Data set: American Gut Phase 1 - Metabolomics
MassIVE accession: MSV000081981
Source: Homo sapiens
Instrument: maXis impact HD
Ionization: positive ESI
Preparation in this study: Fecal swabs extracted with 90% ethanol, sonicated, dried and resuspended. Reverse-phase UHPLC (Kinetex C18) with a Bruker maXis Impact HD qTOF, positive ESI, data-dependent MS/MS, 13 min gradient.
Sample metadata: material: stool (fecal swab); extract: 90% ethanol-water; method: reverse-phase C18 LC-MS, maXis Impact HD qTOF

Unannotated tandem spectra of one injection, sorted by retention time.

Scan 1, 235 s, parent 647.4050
89.0589(8),
125.0947(6),
133.0858(13),
197.1147(5),
215.1268(100),
216.1293(10),
259.1530(11),
303.1809(15),
347.2054(5),
611.3674(6),
612.3632(4),
629.3719(12),
630.3701(4),
647.4089(24)

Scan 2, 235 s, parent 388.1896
95.0784(10),
124.0751(10),
134.0770(9),
143.0764(9),
160.0790(10),
163.0289(13),
213.1610(9),
238.9273(9),
261.0961(9),
322.3912(19),
331.1121(10),
351.2072(12),
355.2580(8),
388.1873(100)

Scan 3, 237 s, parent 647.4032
133.0833(10),
171.1006(4),
177.1119(4),
215.1270(100),
216.1277(11),
217.1257(4),
259.1503(25),
260.1537(4),
303.1809(15),
347.2054(9),
611.3592(7),
629.3742(13),
630.3715(8),
647.4035(21)

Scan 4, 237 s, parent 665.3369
165.0175(3),
185.1174(3),
225.1787(4),
259.1470(3),
319.1434(3),
345.1463(3),
510.1120(3),
577.6866(3),
584.8826(3),
607.3387(5),
608.3363(4),
635.7467(3),
643.3596(3),
665.3342(100)

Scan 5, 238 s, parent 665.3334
228.1294(7),
262.1091(7),
297.1083(9),
363.1570(8),
394.2256(7),
430.2774(7),
567.4260(9),
578.1442(6),
579.9741(7),
607.3303(9),
607.3585(9),
646.3010(7),
662.3799(8),
665.3381(100)

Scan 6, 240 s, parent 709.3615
87.0485(4),
135.1181(5),
185.1262(6),
331.1726(4),
391.1616(4),
396.2532(6),
493.1111(5),
495.2332(6),
517.2775(5),
540.6889(5),
651.3569(16),
692.3719(8),
707.4084(10),
709.3620(100)

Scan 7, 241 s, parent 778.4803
89.0565(8),
133.0862(7),
197.1126(5),
215.1278(100),
216.1264(8),
241.1426(9),
259.1517(24),
260.1553(4),
303.1786(13),
347.2010(4),
567.3459(4),
744.4467(4),
761.4506(9),
778.4845(58)

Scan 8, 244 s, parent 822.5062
155.1057(7),
159.1130(7),
215.1246(100),
216.1276(10),
259.1554(19),
303.1847(12),
326.1773(7),
533.0125(7),
585.9631(7),
621.2380(7),
684.9080(7),
799.2197(9),
819.1623(7),
822.5133(68)

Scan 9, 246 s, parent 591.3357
89.0574(5),
102.0715(4),
133.0854(4),
175.0944(4),
177.1113(5),
199.1090(4),
210.1186(5),
221.1233(3),
235.7853(3),
421.2531(3),
466.2321(4),
523.7840(4),
589.3154(6),
591.3357(100)

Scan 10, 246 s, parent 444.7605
109.0475(37),
117.0912(58),
124.0700(30),
125.0945(100),
176.0280(39),
209.1339(40),
215.1254(63),
218.0939(33),
259.1534(69),
339.1870(32),
368.1827(38),
427.2384(34),
428.3236(46),
443.2121(66)

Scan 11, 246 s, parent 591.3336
89.0577(9),
131.0689(3),
133.0814(6),
177.1141(5),
199.1315(10),
204.0638(3),
419.2320(4),
435.2174(3),
465.2333(4),
483.1875(3),
574.3349(3),
588.3350(3),
588.8295(3),
591.3365(100)

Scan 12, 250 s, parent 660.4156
89.0559(10),
133.0855(13),
200.1319(10),
229.1434(100),
273.1670(26),
276.1557(10),
277.1033(12),
598.5950(16),
613.1460(12),
636.8491(13),
643.3926(14),
656.8980(13),
658.2968(11),
660.4064(50)

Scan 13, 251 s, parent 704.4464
133.0837(17),
229.1415(100),
229.1742(12),
255.1773(9),
273.1770(14),
289.1907(10),
299.1843(11),
317.1971(19),
517.2897(9),
588.8271(9),
632.2593(8),
669.3970(16),
687.4226(16),
704.4477(71)

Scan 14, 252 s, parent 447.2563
146.1169(2),
193.0487(4),
215.1446(2),
237.0724(12),
238.0764(2),
341.0664(3),
359.0723(2),
385.0929(11),
395.2897(4),
429.1179(11),
444.3189(2),
445.2300(2),
445.2821(3),
447.2545(100)

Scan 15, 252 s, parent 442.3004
133.0837(3),
143.1053(100),
144.1108(9),
177.1057(3),
221.0818(3),
221.1405(4),
231.1548(4),
240.1004(3),
408.0367(3),
425.2781(25),
426.2688(7),
442.3022(16)

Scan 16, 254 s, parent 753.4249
276.0921(8),
297.8105(9),
303.1649(8),
308.1570(7),
327.9174(8),
413.0666(7),
651.5960(8),
677.4531(10),
684.3669(8),
740.9035(7),
745.8945(10),
750.4678(9),
751.3773(9),
753.4205(100)

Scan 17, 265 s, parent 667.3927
89.0567(7),
133.0804(4),
133.9568(5),
203.0478(5),
284.8608(4),
339.1942(4),
394.6732(6),
432.8843(4),
552.3010(4),
622.0336(5),
658.6093(7),
659.8197(4),
665.4413(5),
667.3867(100)

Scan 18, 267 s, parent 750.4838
89.0579(48),
99.0774(13),
133.0846(16),
143.1042(91),
144.1131(21),
151.0028(14),
171.0432(13),
357.8806(11),
497.0887(12),
651.0458(13),
665.3895(13),
706.8870(12),
706.9617(12),
750.4931(100)

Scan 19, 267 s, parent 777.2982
171.1167(9),
364.1781(13),
386.0986(10),
430.1187(18),
583.1390(8),
602.8117(10),
628.9281(7),
658.2045(8),
675.0085(10),
696.0059(10),
774.3565(9),
775.2782(11),
775.4747(9),
777.2961(100)

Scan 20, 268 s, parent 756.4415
89.0565(11),
121.0999(9),
134.0867(10),
165.0123(11),
177.1128(15),
386.1011(11),
406.2578(9),
444.3917(9),
467.0834(10),
561.1592(13),
572.3239(12),
747.0504(10),
749.4225(10),
756.4465(100)

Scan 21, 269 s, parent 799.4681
119.0835(7),
143.1042(13),
221.1283(8),
238.0738(7),
266.0729(7),
325.0847(7),
339.1704(9),
362.9915(8),
379.2458(8),
553.1753(7),
681.2795(9),
739.2853(8),
797.4426(8),
799.4711(100)

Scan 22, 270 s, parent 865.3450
178.1183(11),
190.1272(10),
265.2669(15),
365.0572(11),
386.0863(14),
398.0974(11),
429.1307(10),
430.1236(13),
496.6540(13),
595.8242(11),
718.7954(10),
828.9804(11),
861.3654(12),
865.3480(100)

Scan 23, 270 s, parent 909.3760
180.0921(9),
193.0477(17),
213.1479(12),
274.1581(9),
292.9876(10),
297.2370(10),
307.0670(9),
429.1085(20),
433.2042(9),
434.1227(9),
599.3096(8),
899.1553(13),
906.3754(11),
909.3737(100)

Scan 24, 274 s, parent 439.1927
92.9784(7),
157.1216(8),
163.0733(7),
215.0314(9),
309.6750(9),
319.1467(11),
320.1635(10),
328.1127(9),
379.1724(18),
391.1056(8),
405.0838(9),
407.0831(12),
437.1181(13),
439.1870(100)

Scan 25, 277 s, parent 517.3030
80.0535(13),
103.0378(9),
131.0002(9),
135.0909(11),
175.1561(14),
177.1182(11),
200.1359(10),
344.9951(11),
352.1960(10),
353.2507(9),
416.9911(12),
482.5898(10),
507.4976(10),
517.2977(100)

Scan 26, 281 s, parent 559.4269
107.0860(37),
117.0907(100),
141.9560(37),
159.1084(38),
175.1315(99),
213.1574(34),
291.2274(38),
301.1543(43),
321.1202(41),
328.6869(39),
346.1761(36),
541.4100(62),
542.4026(49),
556.8160(37)

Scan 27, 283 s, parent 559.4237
117.0917(98),
143.1046(100),
163.0284(56),
175.1482(55),
188.0974(56),
234.1740(55),
258.1669(95),
275.1613(58),
295.0789(55),
407.1651(60),
530.0392(69),
541.4201(80),
542.4044(84),
557.8647(60)

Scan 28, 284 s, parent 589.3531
171.1331(9),
180.1008(100),
221.1376(8),
225.1874(11),
254.1398(6),
299.1399(16),
300.1464(10),
303.1709(46),
343.1632(8),
344.1712(10),
468.2519(7),
586.4443(6),
587.2831(15),
589.3511(54)

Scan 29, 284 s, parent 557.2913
89.0612(8),
117.0900(11),
133.0831(12),
134.9804(7),
135.0420(9),
143.1048(13),
175.1299(12),
233.1835(9),
306.2391(9),
425.9177(9),
481.1673(11),
498.2465(7),
555.2549(8),
557.2932(100)

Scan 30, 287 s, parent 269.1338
99.9815(10),
131.0025(11),
137.0967(8),
150.9719(12),
263.1624(7),
269.1322(100)
